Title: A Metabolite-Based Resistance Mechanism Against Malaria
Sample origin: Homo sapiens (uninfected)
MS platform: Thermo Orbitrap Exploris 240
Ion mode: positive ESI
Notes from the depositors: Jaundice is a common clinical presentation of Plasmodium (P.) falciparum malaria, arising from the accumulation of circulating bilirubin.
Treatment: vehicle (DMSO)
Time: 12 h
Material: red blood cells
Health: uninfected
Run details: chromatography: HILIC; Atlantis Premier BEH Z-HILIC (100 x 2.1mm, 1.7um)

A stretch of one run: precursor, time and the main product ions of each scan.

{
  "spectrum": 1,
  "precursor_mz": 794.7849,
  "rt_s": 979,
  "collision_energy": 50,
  "MZ": [110.071, 258.212, 360.684, 101.907, 495.357, 454.179],
  "abundance": [100, 56, 56, 54, 53, 52]
}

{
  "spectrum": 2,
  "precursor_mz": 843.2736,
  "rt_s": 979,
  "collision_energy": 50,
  "MZ": [654.367, 553.313, 516.913, 767.438, 804.427],
  "abundance": [100, 53, 44, 43, 41]
}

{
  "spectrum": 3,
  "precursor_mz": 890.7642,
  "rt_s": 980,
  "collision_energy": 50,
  "MZ": [654.356, 767.441, 553.310, 768.446, 866.514, 749.443, 772.427, 637.338, 820.485, 554.295, 546.263, 655.359, 693.381, 467.189],
  "abundance": [100, 92, 48, 37, 32, 29, 29, 28, 27, 24, 24, 24, 23, 22]
}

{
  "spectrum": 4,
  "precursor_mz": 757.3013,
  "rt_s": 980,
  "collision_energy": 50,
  "MZ": [654.363, 553.310, 693.374, 538.224, 754.795, 655.359, 524.253, 467.189, 757.292, 468.253, 479.265, 519.794],
  "abundance": [100, 56, 43, 42, 41, 41, 38, 34, 33, 27, 27, 26]
}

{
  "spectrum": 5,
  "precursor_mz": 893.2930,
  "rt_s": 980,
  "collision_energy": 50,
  "MZ": [654.362, 767.447, 768.452, 400.163, 775.410, 612.382, 614.326],
  "abundance": [100, 74, 46, 38, 37, 36, 31]
}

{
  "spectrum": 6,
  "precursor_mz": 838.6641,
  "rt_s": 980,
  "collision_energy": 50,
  "MZ": [110.071, 120.081, 129.102, 136.076],
  "abundance": [100, 57, 40, 19]
}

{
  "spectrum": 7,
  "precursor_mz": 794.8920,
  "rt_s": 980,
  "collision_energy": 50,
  "MZ": [110.071, 228.427, 332.797, 615.957, 211.513, 132.812, 134.535, 88.440],
  "abundance": [100, 96, 78, 76, 75, 66, 64, 62]
}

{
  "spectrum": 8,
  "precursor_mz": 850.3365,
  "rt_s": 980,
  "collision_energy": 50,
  "MZ": [847.020, 553.312, 785.439, 677.887],
  "abundance": [100, 82, 77, 76]
}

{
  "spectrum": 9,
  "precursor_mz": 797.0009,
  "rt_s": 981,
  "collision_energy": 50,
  "MZ": [654.356, 767.438, 553.310, 772.423, 655.360, 467.189, 749.438, 524.244, 621.353, 768.449, 791.410, 693.378, 637.333, 538.227],
  "abundance": [100, 99, 41, 41, 39, 39, 37, 34, 34, 32, 32, 30, 29, 28]
}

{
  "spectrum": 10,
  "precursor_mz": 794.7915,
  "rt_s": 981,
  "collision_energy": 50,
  "MZ": [110.072, 131.863, 192.383],
  "abundance": [100, 56, 55]
}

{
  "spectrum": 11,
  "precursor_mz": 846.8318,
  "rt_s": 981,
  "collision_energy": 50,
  "MZ": [767.447, 820.501],
  "abundance": [100, 83]
}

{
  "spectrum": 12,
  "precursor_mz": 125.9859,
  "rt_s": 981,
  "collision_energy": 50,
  "MZ": [108.044, 84.960, 78.010, 55.988],
  "abundance": [100, 41, 32, 29]
}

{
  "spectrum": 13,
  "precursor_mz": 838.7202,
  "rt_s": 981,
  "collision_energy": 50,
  "MZ": [110.071, 120.081, 129.102, 702.004],
  "abundance": [100, 55, 33, 18]
}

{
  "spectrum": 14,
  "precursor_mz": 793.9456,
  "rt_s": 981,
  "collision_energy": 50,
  "MZ": [110.071, 189.830, 351.723, 282.156, 260.160],
  "abundance": [100, 84, 83, 80, 71]
}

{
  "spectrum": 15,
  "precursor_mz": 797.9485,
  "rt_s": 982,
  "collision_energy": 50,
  "MZ": [767.456, 553.316],
  "abundance": [100, 98]
}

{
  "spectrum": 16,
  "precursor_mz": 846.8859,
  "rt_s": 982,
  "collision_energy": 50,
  "MZ": [843.399, 767.449, 743.789, 598.270],
  "abundance": [100, 97, 60, 58]
}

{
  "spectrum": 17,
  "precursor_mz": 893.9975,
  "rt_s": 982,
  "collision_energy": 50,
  "MZ": [767.442, 654.354, 749.441, 607.339, 713.179, 467.188],
  "abundance": [100, 70, 64, 49, 46, 45]
}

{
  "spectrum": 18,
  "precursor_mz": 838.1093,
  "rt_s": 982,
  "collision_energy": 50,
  "MZ": [110.071, 120.081, 241.626, 678.035],
  "abundance": [100, 46, 31, 30]
}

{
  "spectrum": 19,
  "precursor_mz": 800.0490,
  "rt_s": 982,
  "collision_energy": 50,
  "MZ": [655.364, 642.573],
  "abundance": [100, 84]
}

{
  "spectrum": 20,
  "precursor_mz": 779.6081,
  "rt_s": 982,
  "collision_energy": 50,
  "MZ": [725.922, 680.320, 767.185, 440.121],
  "abundance": [100, 94, 84, 77]
}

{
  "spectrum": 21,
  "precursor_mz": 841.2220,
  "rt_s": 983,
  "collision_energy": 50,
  "MZ": [654.358, 767.441, 553.307, 772.427, 749.441, 655.363, 768.444, 467.189, 820.487, 554.291, 637.333, 466.279, 538.228, 656.367],
  "abundance": [100, 99, 50, 43, 40, 40, 38, 38, 34, 33, 32, 31, 27, 26]
}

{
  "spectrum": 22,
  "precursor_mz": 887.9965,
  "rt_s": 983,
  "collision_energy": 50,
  "MZ": [110.071, 129.103, 120.081, 297.758, 532.628, 646.203],
  "abundance": [100, 40, 31, 29, 29, 26]
}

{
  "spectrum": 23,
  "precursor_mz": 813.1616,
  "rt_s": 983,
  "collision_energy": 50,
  "MZ": [2219.104, 2865.312, 942.515],
  "abundance": [100, 95, 88]
}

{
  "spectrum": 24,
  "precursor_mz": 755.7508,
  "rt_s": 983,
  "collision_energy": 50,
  "MZ": [110.071, 228.441, 84.080, 94.421, 101.885, 102.467],
  "abundance": [100, 75, 70, 62, 58, 55]
}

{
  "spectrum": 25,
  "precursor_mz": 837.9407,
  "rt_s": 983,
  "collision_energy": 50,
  "MZ": [110.072, 127.513, 441.610, 344.236, 251.314, 97.775],
  "abundance": [100, 37, 35, 35, 33, 32]
}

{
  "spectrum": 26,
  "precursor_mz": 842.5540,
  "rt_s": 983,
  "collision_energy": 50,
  "MZ": [654.360, 553.303, 767.435, 524.245],
  "abundance": [100, 72, 61, 45]
}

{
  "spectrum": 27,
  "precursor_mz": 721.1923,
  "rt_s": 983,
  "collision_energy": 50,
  "MZ": [429.152],
  "abundance": [100]
}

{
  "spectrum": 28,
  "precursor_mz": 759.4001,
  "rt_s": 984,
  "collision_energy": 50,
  "MZ": [654.351, 553.306],
  "abundance": [100, 82]
}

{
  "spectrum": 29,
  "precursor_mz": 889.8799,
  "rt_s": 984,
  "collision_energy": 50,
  "MZ": [654.359, 767.448, 887.112, 885.152, 886.058, 412.221, 850.437, 861.459, 750.414, 772.409, 577.343, 749.440, 553.308, 625.327],
  "abundance": [100, 88, 58, 54, 42, 38, 36, 35, 33, 32, 32, 31, 29, 29]
}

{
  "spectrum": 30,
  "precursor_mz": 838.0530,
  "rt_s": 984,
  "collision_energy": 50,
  "MZ": [110.071, 719.618, 142.855, 441.698, 170.050, 749.136, 132.176, 248.162, 96.934],
  "abundance": [100, 42, 41, 40, 39, 39, 39, 37, 36]
}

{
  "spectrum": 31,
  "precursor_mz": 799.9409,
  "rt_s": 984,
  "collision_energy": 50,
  "MZ": [767.453, 513.252, 685.341, 728.372],
  "abundance": [100, 88, 80, 76]
}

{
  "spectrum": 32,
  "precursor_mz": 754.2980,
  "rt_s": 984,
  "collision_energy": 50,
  "MZ": [270.732, 433.310, 182.659, 266.478, 79.688],
  "abundance": [100, 99, 96, 96, 93]
}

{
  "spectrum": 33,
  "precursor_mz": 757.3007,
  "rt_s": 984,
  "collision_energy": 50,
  "MZ": [654.361, 553.307, 693.386, 621.351, 484.284, 524.248, 479.274, 400.162],
  "abundance": [100, 57, 52, 33, 27, 26, 26, 21]
}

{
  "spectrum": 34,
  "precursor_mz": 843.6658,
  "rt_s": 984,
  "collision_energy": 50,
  "MZ": [767.443, 813.429, 654.358, 795.435, 467.187, 655.344, 528.241, 820.478, 828.454],
  "abundance": [100, 62, 54, 49, 46, 44, 43, 41, 41]
}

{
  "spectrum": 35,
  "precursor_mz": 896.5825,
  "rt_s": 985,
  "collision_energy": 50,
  "MZ": [654.359, 767.451, 693.356, 566.833, 406.502],
  "abundance": [100, 90, 81, 78, 68]
}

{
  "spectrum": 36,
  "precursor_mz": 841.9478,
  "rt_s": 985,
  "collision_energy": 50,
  "MZ": [654.355, 767.439, 553.311, 772.927, 820.480, 768.451, 655.360, 554.297, 750.436, 441.191, 749.446, 780.435, 637.334, 476.260],
  "abundance": [100, 89, 62, 45, 42, 41, 41, 35, 34, 33, 33, 32, 32, 31]
}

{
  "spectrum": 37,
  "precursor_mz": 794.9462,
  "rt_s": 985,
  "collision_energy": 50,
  "MZ": [84.081, 110.071, 178.183, 199.033, 129.101, 423.046],
  "abundance": [100, 100, 96, 89, 85, 81]
}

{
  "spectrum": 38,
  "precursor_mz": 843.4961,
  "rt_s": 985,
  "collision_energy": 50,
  "MZ": [767.456, 654.354, 625.731, 637.341, 412.217, 638.751, 575.285],
  "abundance": [100, 86, 74, 70, 66, 65, 61]
}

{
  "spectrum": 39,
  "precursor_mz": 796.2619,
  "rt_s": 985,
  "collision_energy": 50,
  "MZ": [767.435, 654.357, 526.602, 614.916],
  "abundance": [100, 93, 61, 60]
}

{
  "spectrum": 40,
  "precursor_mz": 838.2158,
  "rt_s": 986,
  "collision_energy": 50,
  "MZ": [110.071, 438.862, 120.081, 135.155],
  "abundance": [100, 43, 39, 33]
}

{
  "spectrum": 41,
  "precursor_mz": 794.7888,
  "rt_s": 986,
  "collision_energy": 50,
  "MZ": [110.071, 84.081, 460.704, 129.103],
  "abundance": [100, 72, 53, 43]
}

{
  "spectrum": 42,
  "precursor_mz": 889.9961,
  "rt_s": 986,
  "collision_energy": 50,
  "MZ": [767.437, 654.359, 553.307, 467.187, 866.510, 749.436, 820.482, 476.269, 441.192, 497.216, 546.258, 524.251, 831.471, 655.363],
  "abundance": [100, 53, 50, 46, 43, 38, 32, 28, 28, 26, 25, 24, 23, 23]
}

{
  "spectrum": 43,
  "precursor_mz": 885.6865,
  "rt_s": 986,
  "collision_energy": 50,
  "MZ": [814.829],
  "abundance": [100]
}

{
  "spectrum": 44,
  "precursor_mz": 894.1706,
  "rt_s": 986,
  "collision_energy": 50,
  "MZ": [767.450, 654.353, 749.441, 620.846, 715.156, 844.248, 693.394],
  "abundance": [100, 80, 60, 55, 52, 47, 45]
}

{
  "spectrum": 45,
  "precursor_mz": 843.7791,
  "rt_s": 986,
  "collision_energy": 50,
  "MZ": [767.444, 654.358, 400.166, 820.471, 655.358, 749.442, 768.460, 553.309, 467.190, 450.007, 831.292, 478.275, 706.373],
  "abundance": [100, 99, 62, 61, 57, 54, 54, 54, 52, 46, 44, 44, 44]
}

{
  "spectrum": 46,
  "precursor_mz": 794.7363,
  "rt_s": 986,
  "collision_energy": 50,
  "MZ": [84.081, 228.432, 119.603, 96.011, 105.788, 189.373, 222.465],
  "abundance": [100, 87, 80, 80, 80, 74, 71]
}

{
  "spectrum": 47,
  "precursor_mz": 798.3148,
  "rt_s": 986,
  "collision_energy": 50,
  "MZ": [654.359, 604.072, 532.603],
  "abundance": [100, 92, 62]
}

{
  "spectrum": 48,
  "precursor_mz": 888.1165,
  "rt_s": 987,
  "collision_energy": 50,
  "MZ": [110.071, 129.103, 99.876, 136.076],
  "abundance": [100, 46, 27, 23]
}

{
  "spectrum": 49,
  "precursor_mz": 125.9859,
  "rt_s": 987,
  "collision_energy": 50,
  "MZ": [108.045, 84.960, 107.077],
  "abundance": [100, 33, 26]
}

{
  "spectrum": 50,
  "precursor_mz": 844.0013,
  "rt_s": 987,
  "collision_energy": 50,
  "MZ": [654.363, 721.381, 553.304, 449.155],
  "abundance": [100, 62, 50, 48]
}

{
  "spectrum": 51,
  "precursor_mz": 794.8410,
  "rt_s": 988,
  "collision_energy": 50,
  "MZ": [110.071, 100.824],
  "abundance": [100, 91]
}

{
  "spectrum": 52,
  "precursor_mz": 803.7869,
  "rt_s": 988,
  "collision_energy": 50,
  "MZ": [554.896, 404.975, 566.365, 750.620, 655.051, 410.025, 701.464, 635.426, 420.137, 639.359, 411.555, 437.986, 407.546],
  "abundance": [100, 99, 99, 98, 91, 83, 80, 79, 79, 76, 76, 75, 69]
}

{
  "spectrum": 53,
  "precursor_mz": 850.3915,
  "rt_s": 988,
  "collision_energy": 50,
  "MZ": [767.451, 654.361, 795.421, 510.831],
  "abundance": [100, 91, 69, 60]
}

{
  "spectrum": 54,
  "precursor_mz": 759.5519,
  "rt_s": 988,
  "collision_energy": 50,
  "MZ": [415.573],
  "abundance": [100]
}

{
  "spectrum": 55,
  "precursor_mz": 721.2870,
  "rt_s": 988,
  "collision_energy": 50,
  "MZ": [717.618, 502.638],
  "abundance": [100, 55]
}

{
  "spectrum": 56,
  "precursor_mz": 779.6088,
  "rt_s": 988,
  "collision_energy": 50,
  "MZ": [527.812],
  "abundance": [100]
}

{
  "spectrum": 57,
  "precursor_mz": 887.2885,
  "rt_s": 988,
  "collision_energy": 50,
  "MZ": [110.071, 120.081, 93.045, 129.102, 108.067, 154.853, 817.829],
  "abundance": [100, 43, 42, 39, 32, 29, 27]
}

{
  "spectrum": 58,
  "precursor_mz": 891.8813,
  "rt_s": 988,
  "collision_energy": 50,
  "MZ": [767.441, 654.359, 772.416, 809.413, 773.432, 749.442],
  "abundance": [100, 94, 59, 53, 47, 46]
}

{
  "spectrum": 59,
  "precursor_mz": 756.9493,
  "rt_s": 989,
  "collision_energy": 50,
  "MZ": [654.360, 536.282],
  "abundance": [100, 27]
}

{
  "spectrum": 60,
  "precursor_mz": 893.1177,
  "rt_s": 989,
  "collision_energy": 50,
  "MZ": [749.454, 767.450, 772.427, 621.347],
  "abundance": [100, 86, 80, 66]
}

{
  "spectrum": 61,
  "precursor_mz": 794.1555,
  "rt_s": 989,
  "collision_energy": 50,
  "MZ": [110.071, 84.080, 531.867, 454.520, 316.237, 153.880, 120.081],
  "abundance": [100, 88, 85, 76, 72, 67, 64]
}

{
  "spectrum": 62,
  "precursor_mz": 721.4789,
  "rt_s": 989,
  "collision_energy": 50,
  "MZ": [721.099, 721.379, 767.446, 1060.607, 866.515, 2247.444, 1604.154],
  "abundance": [100, 95, 82, 70, 65, 61, 60]
}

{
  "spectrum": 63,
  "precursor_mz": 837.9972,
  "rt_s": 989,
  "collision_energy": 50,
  "MZ": [110.071, 549.731, 129.103, 211.187, 566.328],
  "abundance": [100, 42, 42, 38, 37]
}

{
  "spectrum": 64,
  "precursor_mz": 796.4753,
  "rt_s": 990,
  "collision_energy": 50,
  "MZ": [767.444, 654.361, 553.308, 656.369, 653.359, 728.911, 497.221, 513.249, 768.443, 622.326, 709.361, 670.386, 667.350],
  "abundance": [100, 88, 62, 50, 40, 37, 37, 36, 32, 30, 30, 29, 27]
}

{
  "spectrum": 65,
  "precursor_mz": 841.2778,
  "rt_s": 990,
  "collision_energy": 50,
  "MZ": [654.357, 767.438, 768.452, 553.310, 655.365, 772.425, 637.339, 467.189, 749.442, 554.290, 524.251, 538.228, 820.485, 772.921],
  "abundance": [100, 100, 48, 47, 35, 35, 34, 33, 33, 30, 30, 30, 27, 26]
}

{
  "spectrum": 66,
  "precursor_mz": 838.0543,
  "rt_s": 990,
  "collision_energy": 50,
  "MZ": [110.071, 694.843, 694.688, 136.994, 784.464, 119.843],
  "abundance": [100, 45, 39, 34, 34, 32]
}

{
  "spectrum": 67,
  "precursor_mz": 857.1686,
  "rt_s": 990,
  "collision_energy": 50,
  "MZ": [817.440],
  "abundance": [100]
}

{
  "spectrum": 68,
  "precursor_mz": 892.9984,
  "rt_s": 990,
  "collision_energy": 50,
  "MZ": [767.440, 654.354, 655.357, 400.815],
  "abundance": [100, 85, 60, 56]
}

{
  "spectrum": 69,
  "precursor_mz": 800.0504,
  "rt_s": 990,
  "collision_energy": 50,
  "MZ": [767.439, 485.280, 494.032],
  "abundance": [100, 69, 62]
}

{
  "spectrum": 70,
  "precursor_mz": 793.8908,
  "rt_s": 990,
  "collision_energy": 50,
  "MZ": [84.080, 585.176, 139.083, 284.687, 110.072],
  "abundance": [100, 92, 89, 87, 79]
}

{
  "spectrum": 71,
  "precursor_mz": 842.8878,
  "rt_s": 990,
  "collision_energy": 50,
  "MZ": [767.440, 654.355, 681.090, 685.013],
  "abundance": [100, 91, 51, 44]
}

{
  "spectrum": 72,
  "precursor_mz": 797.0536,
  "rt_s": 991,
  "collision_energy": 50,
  "MZ": [767.441, 654.360, 553.312, 637.337, 749.438, 772.425, 768.447, 524.245, 467.188, 655.352, 772.925, 400.161, 497.216, 733.411],
  "abundance": [100, 89, 50, 42, 38, 35, 34, 32, 32, 31, 31, 27, 23, 23]
}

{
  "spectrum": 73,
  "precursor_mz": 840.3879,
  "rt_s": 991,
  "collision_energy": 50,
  "MZ": [767.442, 775.779],
  "abundance": [100, 50]
}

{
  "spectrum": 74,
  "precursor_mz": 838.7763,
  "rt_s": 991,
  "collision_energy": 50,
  "MZ": [442.709, 809.411, 666.320, 674.325, 402.160, 680.258, 542.719, 447.935, 755.408, 730.225, 796.495, 403.286, 661.062, 608.996],
  "abundance": [100, 88, 86, 85, 85, 85, 81, 81, 81, 79, 76, 75, 72, 72]
}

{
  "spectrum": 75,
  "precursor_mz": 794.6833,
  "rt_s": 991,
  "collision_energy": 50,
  "MZ": [685.269, 420.289, 428.842, 707.127, 777.934, 463.345, 641.915, 738.503, 521.558, 587.257, 667.100, 560.578, 419.415, 448.095],
  "abundance": [100, 99, 98, 91, 90, 88, 86, 85, 83, 83, 83, 81, 78, 77]
}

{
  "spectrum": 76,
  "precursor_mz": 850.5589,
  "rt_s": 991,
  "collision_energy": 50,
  "MZ": [767.455],
  "abundance": [100]
}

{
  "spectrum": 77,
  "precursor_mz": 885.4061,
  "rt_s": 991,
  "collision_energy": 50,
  "MZ": [693.519],
  "abundance": [100]
}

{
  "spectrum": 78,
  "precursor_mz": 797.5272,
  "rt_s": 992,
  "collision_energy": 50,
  "MZ": [654.358, 767.441, 467.189, 553.308, 655.358, 749.439, 768.453, 772.424, 656.367, 637.335, 466.276, 693.383, 737.407, 546.265],
  "abundance": [100, 71, 48, 43, 36, 31, 31, 30, 29, 27, 26, 26, 25, 24]
}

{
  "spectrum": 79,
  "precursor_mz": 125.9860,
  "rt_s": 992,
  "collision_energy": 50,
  "MZ": [108.045, 43.460, 41.408],
  "abundance": [100, 61, 52]
}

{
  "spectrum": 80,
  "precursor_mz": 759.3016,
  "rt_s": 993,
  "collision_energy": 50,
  "MZ": [654.356, 738.743, 407.359],
  "abundance": [100, 86, 76]
}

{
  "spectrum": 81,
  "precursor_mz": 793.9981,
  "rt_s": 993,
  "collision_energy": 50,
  "MZ": [616.201],
  "abundance": [100]
}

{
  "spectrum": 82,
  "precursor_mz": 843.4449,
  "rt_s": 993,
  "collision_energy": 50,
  "MZ": [654.359, 831.792, 454.191],
  "abundance": [100, 64, 55]
}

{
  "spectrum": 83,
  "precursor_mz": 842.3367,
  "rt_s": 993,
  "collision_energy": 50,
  "MZ": [654.354, 767.443, 553.314, 656.371, 794.445, 716.366, 655.348, 479.276, 637.333],
  "abundance": [100, 99, 55, 45, 38, 35, 33, 33, 32]
}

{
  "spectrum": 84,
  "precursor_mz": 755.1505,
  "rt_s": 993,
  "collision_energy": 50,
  "MZ": [365.304, 653.078, 130.029, 151.940],
  "abundance": [100, 92, 85, 84]
}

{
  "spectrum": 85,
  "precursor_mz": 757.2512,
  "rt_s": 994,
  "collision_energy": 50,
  "MZ": [654.358, 553.310, 467.189, 479.773, 658.342, 708.365],
  "abundance": [100, 96, 49, 39, 35, 35]
}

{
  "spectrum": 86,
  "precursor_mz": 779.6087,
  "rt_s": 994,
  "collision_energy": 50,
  "MZ": [502.623, 438.471],
  "abundance": [100, 91]
}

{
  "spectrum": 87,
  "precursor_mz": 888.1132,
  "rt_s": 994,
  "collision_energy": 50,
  "MZ": [110.072, 129.103, 120.081, 265.236, 766.932, 105.986],
  "abundance": [100, 49, 32, 22, 22, 20]
}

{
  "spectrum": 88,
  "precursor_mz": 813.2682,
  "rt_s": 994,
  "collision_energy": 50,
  "MZ": [767.436],
  "abundance": [100]
}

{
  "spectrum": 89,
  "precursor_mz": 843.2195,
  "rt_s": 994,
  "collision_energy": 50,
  "MZ": [767.449, 654.365, 677.395, 637.325, 558.992],
  "abundance": [100, 100, 79, 72, 66]
}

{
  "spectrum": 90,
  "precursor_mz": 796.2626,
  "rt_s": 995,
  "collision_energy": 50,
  "MZ": [767.434],
  "abundance": [100]
}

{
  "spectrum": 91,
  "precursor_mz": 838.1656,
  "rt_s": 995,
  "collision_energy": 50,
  "MZ": [110.071, 129.102, 102.035, 476.960, 406.748, 97.041, 120.081, 96.022],
  "abundance": [100, 78, 48, 47, 45, 41, 41, 39]
}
